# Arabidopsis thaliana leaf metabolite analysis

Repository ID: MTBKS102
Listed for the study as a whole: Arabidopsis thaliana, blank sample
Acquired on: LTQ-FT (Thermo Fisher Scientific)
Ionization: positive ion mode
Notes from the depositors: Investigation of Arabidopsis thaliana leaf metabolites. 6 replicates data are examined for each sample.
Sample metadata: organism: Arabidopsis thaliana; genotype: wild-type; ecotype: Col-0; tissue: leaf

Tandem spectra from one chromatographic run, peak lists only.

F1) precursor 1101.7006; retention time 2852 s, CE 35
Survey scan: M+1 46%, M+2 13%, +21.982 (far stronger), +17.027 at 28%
BEGIN PEAKS
665.298; 100
1043.425; 30
666.359; 27
1083.613; 25
647.256; 20
892.377; 15
1084.735; 14
485.238; 12
486.259; 10
607.181; 9
632.369; 7
834.233; 7
891.572; 6
339.151; 5
648.298; 5
1044.495; 5
391.301; 5
1042.684; 5
608.279; 4
859.537; 4
874.813; 3
END PEAKS

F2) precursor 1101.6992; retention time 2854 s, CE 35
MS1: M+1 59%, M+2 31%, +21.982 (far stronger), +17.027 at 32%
BEGIN PEAKS
665.225; 100
1043.388; 33
666.278; 21
1083.533; 20
647.312; 20
892.473; 11
1084.527; 11
485.305; 11
607.350; 10
486.211; 10
648.307; 7
891.595; 6
1044.426; 6
339.104; 5
834.310; 4
859.207; 4
632.300; 4
504.176; 4
745.290; 3
971.097; 3
391.256; 3
1081.528; 3
END PEAKS

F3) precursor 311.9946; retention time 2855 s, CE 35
BEGIN PEAKS
283.995; 100
246.085; 91
269.916; 65
247.111; 48
283.080; 46
282.020; 43
248.087; 39
204.022; 33
268.917; 20
245.097; 19
267.915; 18
243.973; 14
177.137; 14
285.028; 13
211.027; 12
206.069; 11
249.144; 11
271.030; 11
210.076; 10
209.192; 9
205.038; 7
208.149; 6
202.001; 5
242.005; 4
179.132; 4
212.074; 4
203.070; 3
178.209; 3
END PEAKS

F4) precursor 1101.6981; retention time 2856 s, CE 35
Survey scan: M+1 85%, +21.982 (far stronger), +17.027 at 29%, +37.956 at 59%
BEGIN PEAKS
665.251; 100
1043.404; 33
666.267; 24
1083.586; 21
647.263; 21
892.332; 18
1084.670; 13
607.290; 12
485.311; 12
486.216; 9
339.214; 6
1044.341; 6
648.345; 5
891.323; 5
504.514; 5
834.378; 4
859.392; 4
745.267; 4
632.343; 4
893.235; 4
536.167; 3
1082.940; 3
598.303; 3
END PEAKS

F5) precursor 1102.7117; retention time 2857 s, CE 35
BEGIN PEAKS
665.263; 100
666.194; 35
1043.488; 29
1083.576; 21
647.265; 19
1044.483; 19
1084.588; 15
892.379; 15
485.336; 10
486.366; 9
607.244; 8
648.372; 8
893.315; 7
834.343; 7
504.385; 6
891.487; 5
1065.175; 5
667.294; 5
1085.699; 4
608.376; 4
339.239; 4
859.312; 3
598.276; 3
632.332; 3
970.793; 3
536.370; 3
END PEAKS

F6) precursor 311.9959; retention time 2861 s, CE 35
BEGIN PEAKS
284.015; 100
246.031; 96
269.968; 62
247.051; 46
283.037; 42
248.023; 39
282.015; 36
203.949; 31
268.986; 19
244.980; 18
267.945; 17
243.996; 14
285.040; 13
177.022; 11
211.156; 11
210.050; 11
206.066; 10
209.107; 10
205.009; 7
249.065; 7
202.078; 6
270.957; 5
208.077; 5
179.068; 5
202.968; 4
180.048; 4
242.035; 4
182.087; 3
END PEAKS

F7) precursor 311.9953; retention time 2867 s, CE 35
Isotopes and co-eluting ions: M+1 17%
BEGIN PEAKS
246.023; 100
283.995; 85
281.964; 74
269.915; 59
247.057; 44
283.084; 42
203.954; 39
248.021; 31
267.940; 31
244.017; 24
268.971; 19
245.029; 15
177.062; 15
206.052; 12
211.098; 11
209.237; 10
201.950; 10
210.092; 9
249.078; 8
204.953; 7
284.938; 7
208.196; 7
271.003; 6
180.132; 4
241.984; 4
175.070; 4
239.964; 3
END PEAKS

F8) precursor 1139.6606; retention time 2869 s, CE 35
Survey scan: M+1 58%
BEGIN PEAKS
1081.598; 100
1082.650; 56
1121.633; 38
1122.648; 24
1083.634; 7
1079.760; 7
1010.561; 4
END PEAKS

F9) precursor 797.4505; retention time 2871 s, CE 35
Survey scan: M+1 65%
BEGIN PEAKS
505.261; 100
533.273; 54
506.265; 24
534.390; 13
END PEAKS

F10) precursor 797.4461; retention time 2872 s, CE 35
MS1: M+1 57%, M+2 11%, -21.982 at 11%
BEGIN PEAKS
505.226; 100
533.252; 50
506.237; 22
534.332; 12
END PEAKS

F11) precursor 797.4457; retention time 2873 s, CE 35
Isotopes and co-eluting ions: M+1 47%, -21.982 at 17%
BEGIN PEAKS
505.191; 100
533.192; 49
506.195; 20
534.228; 13
END PEAKS

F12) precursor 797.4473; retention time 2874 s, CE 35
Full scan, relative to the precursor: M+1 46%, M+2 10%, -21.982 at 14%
BEGIN PEAKS
505.265; 100
533.215; 44
506.231; 19
534.336; 12
END PEAKS

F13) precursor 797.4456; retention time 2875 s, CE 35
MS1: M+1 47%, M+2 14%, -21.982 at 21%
BEGIN PEAKS
505.246; 100
533.244; 58
506.197; 24
534.294; 13
635.351; 3
END PEAKS

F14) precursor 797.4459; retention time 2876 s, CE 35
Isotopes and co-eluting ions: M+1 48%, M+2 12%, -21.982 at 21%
BEGIN PEAKS
505.212; 100
533.249; 55
506.238; 23
534.341; 12
635.485; 3
END PEAKS

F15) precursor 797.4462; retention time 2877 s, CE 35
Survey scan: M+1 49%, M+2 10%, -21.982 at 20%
BEGIN PEAKS
505.217; 100
533.268; 50
506.204; 24
534.302; 11
END PEAKS

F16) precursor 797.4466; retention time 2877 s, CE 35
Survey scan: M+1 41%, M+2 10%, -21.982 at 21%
BEGIN PEAKS
505.245; 100
533.229; 47
506.221; 21
534.302; 15
END PEAKS

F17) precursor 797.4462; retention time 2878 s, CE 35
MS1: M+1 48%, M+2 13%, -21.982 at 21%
BEGIN PEAKS
505.271; 100
533.290; 52
506.344; 20
534.268; 11
END PEAKS

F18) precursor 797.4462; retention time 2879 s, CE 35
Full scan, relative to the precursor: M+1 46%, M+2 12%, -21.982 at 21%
BEGIN PEAKS
505.276; 100
533.305; 48
506.274; 20
534.244; 12
END PEAKS

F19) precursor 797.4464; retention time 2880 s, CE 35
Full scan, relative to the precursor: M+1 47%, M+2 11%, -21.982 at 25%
BEGIN PEAKS
505.220; 100
533.199; 55
506.271; 24
534.360; 14
END PEAKS

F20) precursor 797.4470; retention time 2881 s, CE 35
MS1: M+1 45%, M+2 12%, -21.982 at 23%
BEGIN PEAKS
505.212; 100
533.221; 49
506.331; 22
534.341; 12
635.430; 3
END PEAKS

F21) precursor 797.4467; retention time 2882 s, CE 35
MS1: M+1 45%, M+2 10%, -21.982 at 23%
BEGIN PEAKS
505.225; 100
533.260; 51
506.221; 25
534.369; 12
END PEAKS

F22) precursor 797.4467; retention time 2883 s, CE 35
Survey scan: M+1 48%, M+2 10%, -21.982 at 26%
BEGIN PEAKS
505.250; 100
533.257; 48
506.321; 24
534.352; 11
END PEAKS

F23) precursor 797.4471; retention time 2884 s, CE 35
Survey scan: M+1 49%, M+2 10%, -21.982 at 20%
BEGIN PEAKS
505.213; 100
533.245; 48
506.207; 20
534.334; 13
END PEAKS

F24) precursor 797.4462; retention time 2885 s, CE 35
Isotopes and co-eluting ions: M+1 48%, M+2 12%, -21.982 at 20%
BEGIN PEAKS
505.256; 100
533.177; 46
506.273; 22
534.237; 10
END PEAKS

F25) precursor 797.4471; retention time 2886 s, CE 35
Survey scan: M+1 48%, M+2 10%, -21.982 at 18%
BEGIN PEAKS
505.235; 100
533.297; 46
506.289; 20
534.371; 10
635.338; 3
END PEAKS

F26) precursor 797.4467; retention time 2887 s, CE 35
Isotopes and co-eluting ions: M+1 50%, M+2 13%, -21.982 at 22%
BEGIN PEAKS
505.181; 100
533.232; 47
506.172; 24
534.338; 11
END PEAKS

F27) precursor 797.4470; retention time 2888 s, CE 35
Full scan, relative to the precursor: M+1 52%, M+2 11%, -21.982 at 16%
BEGIN PEAKS
505.283; 100
533.273; 50
506.251; 22
534.287; 13
END PEAKS

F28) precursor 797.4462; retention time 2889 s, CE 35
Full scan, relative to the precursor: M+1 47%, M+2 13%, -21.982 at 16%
BEGIN PEAKS
505.262; 100
533.276; 50
506.338; 23
534.268; 13
END PEAKS

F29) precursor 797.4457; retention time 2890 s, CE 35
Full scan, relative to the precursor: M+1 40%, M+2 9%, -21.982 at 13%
BEGIN PEAKS
505.277; 100
533.276; 44
506.339; 18
534.211; 12
END PEAKS

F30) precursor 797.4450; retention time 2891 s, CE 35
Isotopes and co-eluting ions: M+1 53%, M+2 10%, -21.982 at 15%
BEGIN PEAKS
505.232; 100
533.250; 48
506.223; 20
534.343; 11
635.357; 3
END PEAKS

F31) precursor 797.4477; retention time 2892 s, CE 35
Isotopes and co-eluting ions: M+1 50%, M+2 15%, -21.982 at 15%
BEGIN PEAKS
505.265; 100
533.236; 55
506.273; 22
534.375; 11
635.480; 3
END PEAKS

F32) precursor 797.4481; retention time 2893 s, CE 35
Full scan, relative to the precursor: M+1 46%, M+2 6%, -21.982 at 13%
BEGIN PEAKS
505.231; 100
533.255; 46
506.205; 22
534.320; 12
END PEAKS

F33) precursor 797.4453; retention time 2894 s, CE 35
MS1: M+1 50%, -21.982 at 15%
BEGIN PEAKS
505.196; 100
533.217; 52
506.239; 22
534.261; 11
END PEAKS

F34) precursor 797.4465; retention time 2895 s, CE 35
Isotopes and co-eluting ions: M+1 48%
BEGIN PEAKS
505.221; 100
533.239; 49
506.329; 23
534.358; 13
635.376; 3
END PEAKS

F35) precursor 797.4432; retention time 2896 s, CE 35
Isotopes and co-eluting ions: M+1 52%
BEGIN PEAKS
505.228; 100
533.267; 47
506.265; 20
534.383; 13
END PEAKS

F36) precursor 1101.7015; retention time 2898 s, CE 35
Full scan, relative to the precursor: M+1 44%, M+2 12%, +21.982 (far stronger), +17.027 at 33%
BEGIN PEAKS
665.294; 100
1043.424; 35
666.321; 24
1083.596; 23
647.244; 19
486.207; 13
892.348; 13
1084.686; 12
485.234; 11
607.226; 9
1044.466; 7
648.422; 7
891.484; 6
339.150; 4
859.340; 4
536.331; 4
391.359; 3
504.337; 3
834.270; 3
745.255; 3
1063.951; 3
1073.644; 3
598.472; 3
514.262; 3
END PEAKS

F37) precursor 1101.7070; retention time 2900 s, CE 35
BEGIN PEAKS
665.235; 100
1043.455; 36
1083.594; 29
666.211; 21
647.283; 20
892.424; 14
485.301; 13
486.253; 13
1084.544; 11
607.203; 11
648.307; 8
1044.635; 7
891.621; 6
834.396; 5
745.318; 4
598.287; 4
1064.859; 4
536.355; 4
514.277; 4
859.286; 4
1064.049; 4
1082.928; 4
632.252; 4
339.176; 3
535.462; 3
1053.898; 3
504.290; 3
END PEAKS

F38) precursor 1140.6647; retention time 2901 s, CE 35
BEGIN PEAKS
1081.567; 100
1082.588; 51
1121.572; 37
1122.565; 22
1083.602; 21
1123.666; 9
END PEAKS

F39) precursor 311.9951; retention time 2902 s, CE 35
BEGIN PEAKS
246.103; 100
283.983; 86
281.985; 78
269.924; 54
247.132; 45
203.994; 37
283.019; 34
248.143; 34
244.015; 28
267.922; 25
245.243; 17
269.054; 17
177.083; 13
209.106; 11
285.071; 10
202.026; 10
211.086; 9
206.110; 9
210.066; 9
249.154; 9
208.061; 7
205.124; 6
270.921; 4
242.057; 4
180.129; 4
175.109; 4
182.089; 3
END PEAKS

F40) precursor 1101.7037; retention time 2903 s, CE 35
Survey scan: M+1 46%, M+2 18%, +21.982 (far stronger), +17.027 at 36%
BEGIN PEAKS
665.249; 100
1043.416; 27
1083.573; 24
647.222; 22
666.351; 22
892.316; 13
485.248; 9
607.249; 9
1084.565; 9
486.196; 7
1044.556; 7
648.289; 6
891.279; 5
859.221; 5
504.290; 5
970.366; 4
536.263; 4
514.294; 4
339.128; 4
391.227; 3
988.438; 3
END PEAKS

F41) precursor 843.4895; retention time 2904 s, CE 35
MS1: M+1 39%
BEGIN PEAKS
533.244; 100
551.237; 94
552.261; 26
534.276; 19
453.235; 7
745.439; 7
681.407; 5
439.170; 5
731.370; 4
553.564; 4
END PEAKS

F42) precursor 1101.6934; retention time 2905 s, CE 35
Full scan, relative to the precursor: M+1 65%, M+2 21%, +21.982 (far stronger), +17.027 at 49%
BEGIN PEAKS
665.253; 100
1043.406; 38
1083.570; 19
647.346; 17
666.223; 17
892.362; 14
485.276; 11
1084.570; 11
607.361; 10
486.333; 9
648.343; 7
834.294; 6
339.243; 6
745.278; 5
1044.436; 5
891.512; 4
1082.930; 4
632.272; 4
859.242; 4
536.130; 4
504.364; 4
391.249; 3
598.343; 3
END PEAKS

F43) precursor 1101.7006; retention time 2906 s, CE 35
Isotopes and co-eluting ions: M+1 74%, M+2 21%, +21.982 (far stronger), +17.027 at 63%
BEGIN PEAKS
665.261; 100
1043.355; 26
1083.606; 25
666.259; 23
647.240; 21
485.270; 14
486.278; 12
1084.631; 11
892.377; 11
607.243; 9
1044.464; 7
834.374; 6
632.281; 5
648.371; 5
891.482; 5
391.311; 4
339.234; 3
971.605; 3
END PEAKS

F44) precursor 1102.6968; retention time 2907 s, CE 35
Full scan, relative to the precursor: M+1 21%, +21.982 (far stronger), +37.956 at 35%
BEGIN PEAKS
665.280; 100
666.311; 44
1043.360; 32
647.219; 22
1044.432; 19
1083.594; 19
892.173; 17
486.229; 12
1084.589; 12
648.378; 12
485.267; 10
607.349; 10
339.253; 6
667.337; 6
834.413; 5
893.336; 5
608.179; 5
536.132; 4
859.194; 4
1085.592; 4
504.268; 4
745.243; 4
632.282; 3
1081.553; 3
391.307; 3
835.353; 3
END PEAKS

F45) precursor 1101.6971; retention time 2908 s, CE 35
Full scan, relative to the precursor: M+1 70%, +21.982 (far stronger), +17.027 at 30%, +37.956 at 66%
BEGIN PEAKS
665.289; 100
666.277; 47
1043.467; 31
1083.516; 23
1044.474; 21
892.335; 20
647.226; 20
1084.519; 14
607.288; 12
485.245; 12
486.213; 11
648.308; 7
859.301; 6
893.347; 5
834.456; 4
339.155; 4
504.318; 4
667.453; 4
514.302; 4
608.409; 4
745.193; 4
1085.537; 3
391.118; 3
891.292; 3
END PEAKS

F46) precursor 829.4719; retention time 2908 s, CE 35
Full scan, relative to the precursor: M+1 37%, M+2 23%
BEGIN PEAKS
505.202; 100
565.296; 46
506.226; 19
566.269; 12
797.491; 4
537.288; 4
533.301; 3
END PEAKS

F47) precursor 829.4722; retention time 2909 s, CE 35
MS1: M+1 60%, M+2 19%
BEGIN PEAKS
505.214; 100
565.304; 65
506.310; 19
566.283; 14
533.187; 5
537.258; 4
END PEAKS

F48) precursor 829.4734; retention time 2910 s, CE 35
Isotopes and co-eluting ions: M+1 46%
BEGIN PEAKS
505.208; 100
565.281; 55
506.354; 23
566.238; 14
537.354; 5
533.281; 5
667.452; 3
583.202; 3
END PEAKS

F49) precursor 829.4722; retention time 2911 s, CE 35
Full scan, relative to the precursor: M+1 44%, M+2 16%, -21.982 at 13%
BEGIN PEAKS
505.234; 100
565.292; 54
506.327; 22
566.346; 14
537.306; 10
533.330; 5
END PEAKS

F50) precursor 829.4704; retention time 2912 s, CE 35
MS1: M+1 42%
BEGIN PEAKS
505.225; 100
565.267; 52
506.392; 18
566.317; 16
537.242; 8
533.342; 5
END PEAKS

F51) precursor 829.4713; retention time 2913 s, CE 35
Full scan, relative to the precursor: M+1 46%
BEGIN PEAKS
505.154; 100
565.292; 53
506.207; 20
566.302; 12
537.272; 10
533.233; 7
667.401; 4
534.357; 3
END PEAKS
